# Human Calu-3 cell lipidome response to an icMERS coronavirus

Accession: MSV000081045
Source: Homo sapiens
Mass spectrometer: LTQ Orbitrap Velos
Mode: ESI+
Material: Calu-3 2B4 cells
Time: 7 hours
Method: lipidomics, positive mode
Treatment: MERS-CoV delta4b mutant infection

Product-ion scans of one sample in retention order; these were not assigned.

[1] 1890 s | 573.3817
{"peak_mz": [255.1933,271.2068,287.3208,291.2668,312.7551,339.3626,382.2424,453.5459,489.0375,513.3641,515.2787,516.4084,528.6385,529.5021,535.4079,537.3720,548.1147,554.8179,555.6730,556.6240,561.2820,565.2629],
 "height": [0.133,0.173,0.257,0.096,0.111,0.136,0.124,0.179,0.212,0.427,0.772,0.147,0.154,0.166,0.145,0.142,0.180,0.356,1.000,0.662,0.308,0.153]}

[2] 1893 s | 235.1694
{"peak_mz": [80.9600,107.0451,109.0916,125.1221,129.0141,129.9418,131.0332,135.1738,156.9889,159.0971,161.0550,165.2062,172.1267,175.1131,177.1375,179.1282,189.1740,191.1866,192.0894,193.0190,217.1847,217.9913],
 "height": [0.085,0.047,0.160,0.203,0.128,0.045,0.145,0.137,0.196,0.094,0.074,0.093,0.050,0.213,0.214,0.355,0.053,0.058,0.103,0.660,1.000,0.043]}

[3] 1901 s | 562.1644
{"peak_mz": [194.0995,361.4003,362.3574,383.3585,419.4576,426.2264,477.2055,480.9086,499.4846,501.5677,502.4352,503.6060,506.2812,515.6013,516.4666,517.4244,518.2843,527.5679,541.1854,543.6347,544.5725,545.4620],
 "height": [0.067,0.885,0.234,0.057,0.058,0.091,0.148,0.073,0.059,0.212,0.057,0.113,0.090,0.207,0.805,0.933,0.121,0.090,0.059,0.412,1.000,0.097]}

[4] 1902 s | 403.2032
{"peak_mz": [283.1699,291.0656,329.2309,347.1186,348.1415,385.2809],
 "height": [0.040,0.057,0.041,1.000,0.104,0.159]}

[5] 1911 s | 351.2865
{"peak_mz": [95.0428,109.0939,122.9737,128.9604,135.1711,137.1184,163.0175,185.1519,191.1624,207.1685,227.2523,239.1689,267.2274,293.1170,307.3705,309.2916,315.3434,322.1493,333.2884,334.3494,343.1901,351.2899],
 "height": [0.047,0.049,0.167,0.051,0.082,0.065,0.058,0.047,0.044,0.046,0.067,0.079,0.073,0.075,0.060,0.061,0.060,0.058,0.990,0.091,0.048,1.000]}

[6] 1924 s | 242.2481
{"peak_mz": [80.8985,83.0946,99.9313,126.1293,128.1121,131.1481,135.0810,140.1311,141.0869,155.1410,158.0670,169.1030,170.1167,182.1396,184.0813,185.1029,186.1730,197.0970,207.1705,209.1998,224.1946,225.2426],
 "height": [0.064,0.220,0.216,0.155,0.042,0.075,0.070,0.283,0.056,0.054,0.147,0.078,0.066,0.139,0.095,0.055,0.139,0.211,0.459,0.145,0.958,1.000]}

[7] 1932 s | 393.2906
{"peak_mz": [72.0459,113.0749,114.0651,115.1113,148.9469,149.8967,150.9198,166.9932,167.9726,168.9864,262.1325,263.0883,279.0901,280.1021,281.1338,291.1810,333.3019,337.3888,357.3419,375.4018,376.3192,393.2928],
 "height": [0.044,0.239,0.273,0.071,0.578,0.723,0.584,0.128,0.177,0.172,0.117,0.191,0.144,0.558,1.000,0.040,0.075,0.079,0.043,0.599,0.204,0.187]}

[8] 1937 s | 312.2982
{"peak_mz": [83.0678,84.0621,95.0672,97.0430,123.1163,125.0113,137.0879,138.0456,213.1527,222.2260,225.1519,238.1382,240.2491,252.2773,256.2575,257.2250,258.2924,267.1644,277.3120,294.2234,295.2572,312.3016],
 "height": [0.052,0.057,0.090,0.098,0.074,0.097,0.063,0.060,0.060,0.052,0.048,0.148,1.000,0.050,0.135,0.176,0.567,0.046,0.149,0.484,0.630,0.885]}

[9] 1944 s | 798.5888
{"peak_mz": [184.0434,407.3340,409.3171,436.3413,538.5641,591.6644,599.8089,613.6658,657.7040,681.0264,697.5039,710.7339,711.7087,713.4871,738.6094,739.6378,740.6150,752.8376,766.8239,768.8857,780.5876,781.4849],
 "height": [0.258,0.099,0.096,0.119,0.153,0.222,0.175,0.257,0.115,0.088,0.135,0.097,0.105,0.221,0.163,0.383,0.127,0.102,0.218,0.093,1.000,0.424]}

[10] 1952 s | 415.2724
{"peak_mz": [171.0055,172.0091,189.0160,190.0194,301.1412,302.1447,303.1473,415.2722],
 "height": [0.128,0.076,0.322,0.166,0.415,1.000,0.311,0.901]}

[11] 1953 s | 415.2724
{"peak_mz": [247.2610,301.1808,302.1507,303.1415,330.1572,330.9991,355.0771,371.3464,377.1259,397.3611],
 "height": [0.052,0.372,1.000,0.414,0.067,0.070,0.099,0.091,0.047,0.414]}

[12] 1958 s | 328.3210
{"peak_mz": [72.1045,156.0933,170.1318,184.2331,240.2821,251.0279,252.0160,252.9743,255.1674,267.2618,268.1808,283.2525,292.3253,293.1651,298.3013,310.3026,311.3226,328.3256],
 "height": [0.046,0.014,0.012,0.012,0.027,0.040,0.018,0.107,0.023,0.014,0.032,0.014,0.011,0.012,0.313,0.318,0.051,1.000]}

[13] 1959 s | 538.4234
{"peak_mz": [167.8733,283.0320,453.9021,477.2555,478.2919,495.2700,505.0584,520.4664,521.2310,522.1428,538.4297],
 "height": [0.301,0.047,0.032,0.733,0.105,0.062,0.073,0.117,0.295,0.030,1.000]}

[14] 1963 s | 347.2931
{"peak_mz": [125.1539,134.9920,135.9116,151.1846,165.0121,175.1496,189.2309,203.1556,205.1226,207.1746,209.1957,231.1864,235.2043,259.2191,262.2267,263.2210,269.1631,275.3173,287.1941,289.9246,302.9709,330.3956],
 "height": [0.239,0.382,0.193,1.000,0.369,0.709,0.360,0.919,0.245,0.247,0.199,0.293,0.621,0.340,0.199,0.233,0.220,0.282,0.321,0.171,0.293,0.383]}

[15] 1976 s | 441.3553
{"peak_mz": [269.2754,283.3435,329.1794,356.3599,381.4192,385.3964,395.4438,405.4343,423.4333,424.4762],
 "height": [0.045,0.036,0.077,0.076,0.038,0.089,0.036,0.032,1.000,0.084]}

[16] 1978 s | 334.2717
{"peak_mz": [135.0559,148.0464,164.1227,207.2380,209.0980,222.1430,223.1991,242.0981,247.1325,250.0844,262.0706,274.3070,276.1976,278.2317,288.3599,290.1893,299.3512,302.2697,305.1168,306.3345,316.3204,317.2889],
 "height": [0.043,0.129,0.105,0.075,0.097,0.189,0.113,0.097,0.071,0.081,0.102,0.093,0.073,0.070,0.118,0.117,0.050,0.041,0.119,0.137,1.000,0.263]}

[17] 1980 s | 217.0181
{"peak_mz": [119.1319,133.1102,151.1669,155.1219,157.0644,158.0605,173.0947,175.1571,189.0356,199.0960,200.1842],
 "height": [0.057,0.123,0.038,1.000,0.594,0.137,0.807,0.239,0.056,0.785,0.031]}

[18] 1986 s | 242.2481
{"peak_mz": [121.0488,128.1264,129.0933,138.1126,149.0890,158.0411,173.1500,179.1432,181.1385,182.1749,183.1644,184.1041,185.1923,187.1233,196.1735,200.1187,206.1513,209.8281,212.9108,224.1491,225.1590,226.0186],
 "height": [0.044,0.137,0.073,0.045,0.030,0.041,0.103,0.061,0.069,0.228,0.058,0.106,0.048,0.055,0.186,0.108,0.156,0.038,0.247,1.000,0.474,0.222]}

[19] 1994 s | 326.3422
{"peak_mz": [97.1011,174.9805,183.0428,228.2532,242.0871,251.0141,267.2503,271.1635,281.2688,282.2261,284.3175,290.1566,291.2470,294.2789,308.3027,309.2664,326.3375],
 "height": [0.021,0.027,0.018,0.055,0.019,0.129,0.410,0.014,0.014,0.019,0.039,0.028,0.013,0.017,0.086,0.038,1.000]}

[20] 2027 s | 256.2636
{"peak_mz": [71.0676,88.0509,95.0606,98.0139,102.1256,116.1084,128.0453,130.1020,150.1752,178.0611,196.1287,197.1035,197.9771,209.9981,213.2205,214.0070,220.2164,221.1972,228.1604,238.2076,239.2662,241.1139],
 "height": [0.074,0.056,0.062,0.040,0.107,0.040,0.064,0.077,0.069,0.043,0.058,0.142,0.068,0.062,0.129,0.043,0.147,0.430,0.088,0.797,1.000,0.041]}

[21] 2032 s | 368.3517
{"peak_mz": [128.9530,270.3163,282.3156,298.3104,310.3105,324.3272,327.0782,340.3571,350.3412,368.3565],
 "height": [0.052,0.050,0.404,1.000,0.287,0.030,0.044,0.167,0.087,0.532]}

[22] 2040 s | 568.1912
{"peak_mz": [231.2083,239.2115,371.2550,457.3727,481.6622,483.6793,487.4975,492.3576,493.3967,507.5135,508.3565,509.3124,510.3867,511.3899,517.5363,519.0198,523.5121,524.4401,549.4598,550.4628,551.4694,559.8111],
 "height": [0.107,0.129,0.478,0.112,0.172,0.133,0.129,0.162,0.288,0.292,0.156,0.206,0.111,0.127,0.122,1.000,0.129,0.190,0.593,0.260,0.470,0.266]}

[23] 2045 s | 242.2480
{"peak_mz": [114.9169,119.0187,126.0027,136.9344,141.1236,166.0660,168.1702,168.9995,171.1619,182.1887,182.9929,184.1262,184.9142,197.1676,200.1537,207.0700,212.2502,215.1011,216.2710,219.9666,225.2285,242.2517],
 "height": [0.183,0.174,0.118,0.174,0.081,0.175,0.109,0.205,0.124,0.227,0.120,0.265,0.105,0.145,0.287,0.236,0.210,0.060,0.252,0.052,0.851,1.000]}

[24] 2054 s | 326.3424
{"peak_mz": [110.0972,150.1119,175.0667,179.1326,183.1483,199.1281,221.0798,227.1576,241.1205,250.9710,257.2779,264.2224,266.0975,267.1574,268.1992,270.2522,272.1789,285.1708,290.2867,308.3403,309.2621,310.3403],
 "height": [0.042,0.043,0.149,0.041,0.058,0.047,0.061,0.055,0.073,0.885,0.040,0.040,0.090,0.133,0.076,0.144,0.063,0.039,0.065,0.337,1.000,0.037]}

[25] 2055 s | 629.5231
{"peak_mz": [363.2748,431.3371,461.3357,475.3997,487.4015,500.4032,517.3973,543.4614,614.4968,629.5199],
 "height": [0.017,0.207,0.031,0.080,0.024,0.014,0.359,0.088,0.021,1.000]}

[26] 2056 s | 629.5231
{"peak_mz": [431.3618,432.4417,461.4656,475.4373,476.5157,487.4497,517.4453,518.4302,543.5217,544.6148,599.6539,612.5359],
 "height": [0.233,0.033,0.045,0.090,0.042,0.083,1.000,0.167,0.190,0.056,0.039,0.031]}

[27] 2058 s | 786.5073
{"peak_mz": [184.0526,219.1421,350.1691,433.4814,528.3154,568.3927,601.6724,619.5049,645.7756,688.9678,701.4225,702.3550,710.9167,727.0786,727.9249,730.5823,768.9046],
 "height": [0.344,0.070,0.542,0.069,0.031,1.000,0.094,0.030,0.080,0.041,0.037,0.039,0.060,0.056,0.035,0.093,0.062]}

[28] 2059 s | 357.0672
{"peak_mz": [128.9536,140.9792,144.9315,260.8742,266.9986,268.9964,285.0097,286.0102,287.0070,289.8777,311.1638,338.3434,339.3509,357.0682],
 "height": [0.070,0.035,0.027,0.028,0.052,0.293,0.216,0.117,0.721,0.028,0.033,0.128,0.039,1.000]}

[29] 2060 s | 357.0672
{"peak_mz": [197.1494,235.1385,245.2171,267.2135,269.0126,270.9859,283.0339,284.9769,287.0381,291.2289,296.3031,297.0550,299.8380,301.2415,311.2130,313.6784,321.2245,326.3559,338.3605,339.3378,341.1870,348.9128],
 "height": [0.086,0.179,0.127,0.162,0.964,0.116,0.107,0.241,0.476,0.171,0.149,0.309,0.097,0.124,0.088,0.098,0.138,0.111,0.729,1.000,0.308,0.202]}

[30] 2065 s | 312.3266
{"peak_mz": [128.9639,200.1227,205.1309,225.1100,226.9733,227.9606,230.2928,235.1865,236.1170,252.1974,253.2953,253.9284,257.2499,266.3246,269.0452,270.1752,276.2072,277.2605,280.3302,284.2666,294.2869,295.3003],
 "height": [0.094,0.080,0.084,0.119,0.092,0.068,0.062,0.152,0.117,0.371,0.068,0.087,0.094,0.086,0.126,0.114,0.148,0.171,0.073,0.093,1.000,0.688]}

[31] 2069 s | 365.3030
{"peak_mz": [111.0727,123.0772,151.1814,163.0749,207.1313,211.2041,239.1805,245.1512,263.1278,281.1335,291.2510,293.2596,296.2910,304.9857,306.2994,307.3589,308.2224,323.2630,329.3843,333.2766,347.2971,348.2148],
 "height": [0.053,0.088,0.060,0.048,0.055,0.083,0.068,0.091,0.053,0.093,0.129,0.053,0.054,0.257,0.066,0.141,0.075,0.063,0.253,0.059,1.000,0.111]}

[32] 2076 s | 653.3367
{"peak_mz": [227.0467,229.0987,281.1293,283.1093,311.1405,337.1920,367.2032,447.1706,541.2111,597.2744,653.3367],
 "height": [0.022,0.019,0.047,0.086,0.094,0.051,0.083,0.031,0.104,0.601,1.000]}

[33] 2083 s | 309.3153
{"peak_mz": [66.9796,69.0581,71.0763,81.0847,83.1017,95.0478,97.1332,109.0341,111.0231,123.0203,125.1460,137.1275,175.1211,193.1690,207.1718,224.9746,235.1989,249.2172,251.0471,291.2899,292.3368,293.2950],
 "height": [0.110,0.158,0.202,0.574,0.356,0.639,0.344,0.404,0.148,0.374,0.110,0.106,0.072,0.145,0.104,0.094,0.112,0.135,0.187,1.000,0.319,0.086]}

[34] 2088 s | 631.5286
{"peak_mz": [364.2770,365.2834,431.3372,432.3403,433.3442,475.3998,476.4028,477.4053,488.4004,502.4185,517.3976,518.4008,519.4036,544.4655,545.4680,558.4786,615.5006,630.0276,631.5304],
 "height": [0.010,0.009,0.029,0.064,0.030,0.035,0.102,0.029,0.013,0.007,0.029,0.132,0.099,0.035,0.029,0.012,0.007,0.007,1.000]}

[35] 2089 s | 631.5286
{"peak_mz": [431.3731,432.4181,433.4128,462.4289,476.5209,477.4992,488.4688,489.5004,517.4751,518.4973,519.4874,544.5228,545.5492],
 "height": [0.083,0.205,0.076,0.041,0.069,0.030,0.061,0.037,0.246,1.000,0.515,0.139,0.079]}

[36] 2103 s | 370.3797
{"peak_mz": [124.0603,194.8714,211.1343,323.3733,325.3183,328.9945,334.3087,335.3251,338.2938,352.3356,353.2239,355.1595,370.3815],
 "height": [0.035,0.032,0.039,0.040,0.058,0.172,0.069,0.066,0.043,1.000,0.153,0.219,0.109]}

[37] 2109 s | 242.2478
{"peak_mz": [95.1033,103.0210,116.1434,117.0554,126.9693,128.1423,144.1627,153.0098,154.9885,158.1180,170.0984,173.0591,179.1291,182.1460,184.0324,199.8119,201.1215,206.2646,224.1116,225.1987,242.2489],
 "height": [0.099,0.056,0.033,0.053,0.251,0.079,0.126,0.070,0.053,0.039,0.038,0.081,0.163,0.175,0.045,0.177,0.076,0.152,1.000,0.634,0.492]}

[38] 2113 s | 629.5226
{"peak_mz": [140.1072,363.2745,364.2807,431.3370,432.3399,461.3347,462.3385,475.3996,476.4022,487.3985,488.4019,500.4050,517.3976,518.4003,543.4624,544.4652,556.4643,557.4752,558.4830,614.4993,615.5042,629.5227],
 "height": [0.007,0.017,0.009,0.135,0.060,0.016,0.008,0.103,0.047,0.017,0.012,0.007,0.211,0.156,0.053,0.038,0.008,0.011,0.007,0.010,0.007,1.000]}

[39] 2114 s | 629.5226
{"peak_mz": [364.3375,431.4101,432.4101,461.4152,462.4216,475.5385,476.4953,487.5105,488.5035,517.4991,518.4973,543.5197,544.5468],
 "height": [0.051,0.230,0.189,0.059,0.038,0.088,0.068,0.078,0.077,1.000,0.991,0.181,0.153]}

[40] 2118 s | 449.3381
{"peak_mz": [151.1803,193.1891,267.2861,291.2799,299.3105,307.2758,349.4244,364.0190,365.0822,389.2547,390.4018,391.4089,393.3532,403.3499,405.0424,408.5026,413.7242,414.8185,421.8604,431.4439,432.4739,438.4614],
 "height": [0.093,0.057,0.042,0.087,0.048,0.073,0.051,0.052,0.058,0.277,0.125,0.126,0.127,0.088,0.041,0.091,0.112,0.074,0.087,1.000,0.231,0.071]}

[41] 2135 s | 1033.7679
{"peak_mz": [234.2494,371.0502,441.1710,579.2435,666.5983,707.2921,728.2725,749.4412,822.5212,837.6764,857.7773,913.6906,917.6096,930.6021,935.1010,947.6932,948.6066,986.7675,989.7828,997.9172,1015.2003,1016.7275],
 "height": [0.185,0.366,0.342,0.233,0.306,0.276,0.310,0.134,0.440,0.329,0.423,1.000,0.308,0.236,0.157,0.419,0.131,0.339,0.258,0.664,0.423,0.253]}

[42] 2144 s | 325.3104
{"peak_mz": [95.0853,97.1010,109.1011,111.1169,123.1167,137.1328,253.2529,271.2632,325.3073],
 "height": [0.140,0.101,0.108,0.045,0.065,0.050,0.169,1.000,0.978]}

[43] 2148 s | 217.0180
{"peak_mz": [111.0203,114.0777,123.1108,129.9672,133.1355,147.1602,154.1602,155.0904,157.2016,158.0188,159.1037,173.0948,183.1738,199.0767,200.1406],
 "height": [0.112,0.155,0.049,0.102,0.042,0.059,0.072,0.500,0.442,0.114,0.046,1.000,0.036,0.971,0.150]}

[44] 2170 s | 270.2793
{"peak_mz": [88.0933,97.1177,103.0223,127.0326,129.0499,137.0810,141.1074,150.1225,153.1103,163.1172,164.8488,187.1200,189.1487,193.0733,206.9780,210.0840,217.1920,229.0467,234.1716,235.2844,252.2327,253.2781],
 "height": [0.073,0.078,0.074,0.123,0.046,0.054,0.060,0.067,0.141,0.039,0.093,0.059,0.085,0.074,0.108,0.132,0.067,0.083,0.141,0.289,0.812,1.000]}

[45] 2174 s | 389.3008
{"peak_mz": [121.1294,123.1103,124.9640,164.1035,221.1036,234.9650,256.2830,277.3291,313.1884,329.3589,331.2608,333.2213,342.2922,343.1672,344.3594,347.4129,353.1936,354.4160,361.3582,371.4503,372.3978,380.8431],
 "height": [0.167,0.086,0.102,0.064,0.096,0.056,0.086,0.123,0.085,0.099,0.180,0.106,0.058,0.066,0.056,0.152,0.112,0.149,0.097,1.000,0.292,0.141]}

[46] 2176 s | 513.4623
{"peak_mz": [197.1060,293.3298,307.2744,327.3774,373.1422,381.3897,401.0506,402.2922,413.1503,428.3702,429.5093,453.4742,455.3337,457.3320,458.4218,477.3480,483.0041,494.6543,495.5450,496.5424,499.5538,505.0538],
 "height": [0.073,0.145,0.087,0.087,0.118,0.074,0.076,0.281,0.076,0.063,0.060,0.281,0.508,0.166,0.577,0.081,0.066,0.088,1.000,0.547,0.069,0.199]}

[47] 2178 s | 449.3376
{"peak_mz": [123.1339,124.9775,165.1056,225.1981,290.2924,291.3298,305.1848,343.0313,347.3870,364.2781,367.2898,377.4007,389.3931,390.9290,393.1969,403.4460,405.4463,406.4471,407.2317,431.3358,432.3454,433.1498],
 "height": [0.064,0.067,0.092,0.069,0.066,0.071,0.072,0.059,0.063,0.070,0.065,0.091,0.360,0.228,0.077,0.066,0.061,0.151,0.080,1.000,0.161,0.159]}

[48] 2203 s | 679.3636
{"peak_mz": [295.1919,319.3337,421.4638,433.4142,451.3501,464.2695,478.3684,509.6881,561.7448,577.7633,583.2083,586.6747,594.2556,597.3080,616.1902,619.1724,622.4514,644.6042,650.3372,652.3459,661.5612,662.5616],
 "height": [0.486,0.138,0.187,0.149,0.327,0.190,0.117,0.171,0.172,0.248,0.249,0.068,0.062,0.103,0.585,0.109,0.082,0.313,0.423,0.199,1.000,0.571]}

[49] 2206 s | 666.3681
{"peak_mz": [223.0525,271.2062,279.1150,335.1777,433.1547,453.1235,509.1862,565.2488,621.3106],
 "height": [0.036,0.067,0.081,0.092,0.057,0.080,0.395,0.133,1.000]}

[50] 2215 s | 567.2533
{"peak_mz": [271.1852,272.1729,273.1870,335.1831,336.2026,337.1803,454.1799,455.1693,510.2740,511.2496],
 "height": [0.035,0.046,0.039,0.043,0.068,0.084,0.030,0.052,0.278,1.000]}

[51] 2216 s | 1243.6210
{"peak_mz": [271.2577,509.3378,510.3913,567.2703,579.2880,621.4354,622.4070,623.4288,1158.7981],
 "height": [0.046,0.050,0.055,0.053,0.038,0.721,1.000,0.738,0.037]}

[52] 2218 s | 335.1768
{"peak_mz": [205.1033,213.1567,215.2132,223.0679,243.1734,269.2661,271.2299,277.1629,279.1621,281.2074,317.3383],
 "height": [0.044,0.056,0.069,0.192,0.396,0.034,0.294,0.085,1.000,0.073,0.036]}

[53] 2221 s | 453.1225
{"peak_mz": [223.0208,279.1045,397.0835],
 "height": [0.280,0.066,1.000]}

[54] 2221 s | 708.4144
{"peak_mz": [142.0684,184.0734,185.0770,186.0762,204.8473,272.3238,276.9117,341.1734,345.7383,374.1696,385.9771,426.1897,455.0170,509.1841,621.3138,657.5292,703.6471],
 "height": [0.064,1.000,0.177,0.065,0.051,0.066,0.055,0.069,0.071,0.079,0.059,0.072,0.071,0.148,0.237,0.058,0.055]}

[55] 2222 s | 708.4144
{"peak_mz": [184.1000,185.1288,350.3875,364.3185,390.4394,471.1243,577.5172,589.6403,621.4565,622.6882,633.6279,690.0026,690.7534,691.5389],
 "height": [0.355,0.055,0.039,0.051,0.048,0.046,0.041,0.043,1.000,0.148,0.036,0.095,0.167,0.092]}

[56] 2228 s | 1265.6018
{"peak_mz": [643.3730,644.3718,645.3608],
 "height": [0.617,1.000,0.640]}

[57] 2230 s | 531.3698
{"peak_mz": [184.9422,197.1370,211.1098,247.1335,250.2649,354.9862,369.1809,387.3632,417.1647,447.8222,459.4298,468.3549,471.3165,475.4859,486.7909,488.4064,489.2468,496.3547,499.8651,513.4644,514.1840,523.1901],
 "height": [0.095,0.072,0.063,0.066,0.065,0.076,0.086,0.093,0.100,0.081,0.108,0.072,0.126,0.177,0.113,0.365,0.165,0.389,0.075,1.000,0.322,0.079]}

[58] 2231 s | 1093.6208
{"peak_mz": [249.0963,305.2249,361.1971,417.2607,472.1522,473.3320,621.5128],
 "height": [0.057,0.152,0.487,0.354,0.059,1.000,0.353]}

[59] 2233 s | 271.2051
{"peak_mz": [121.0753,159.0609,213.2144,215.1551,253.2072],
 "height": [0.099,0.401,0.042,1.000,0.031]}

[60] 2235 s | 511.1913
{"peak_mz": [223.0522,224.0555,225.0577,241.0625,242.0660,279.1150,280.1180,281.1201,297.1260,298.1281,299.1302,398.0645,399.0669,453.1251,454.1261,455.1289,511.1913],
 "height": [0.252,0.213,0.097,0.027,0.027,0.073,0.094,0.052,0.018,0.030,0.021,0.038,0.041,0.051,0.355,0.345,1.000]}

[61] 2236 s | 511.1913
{"peak_mz": [222.9838,224.0630,225.0424,279.1188,280.0691,281.1139,398.1031,399.0581,453.1310,454.1561,455.1483],
 "height": [0.106,0.077,0.034,0.050,0.075,0.030,0.042,0.035,0.154,0.788,1.000]}

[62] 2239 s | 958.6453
{"peak_mz": [215.1436,223.0520,271.2062,279.1144,335.1772,433.1536,453.1239,509.1857,565.2490,621.3101],
 "height": [0.082,0.119,0.151,0.261,0.185,0.088,0.273,1.000,0.200,0.931]}

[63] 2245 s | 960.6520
{"peak_mz": [621.4608,622.4351,623.4129],
 "height": [0.358,1.000,0.832]}
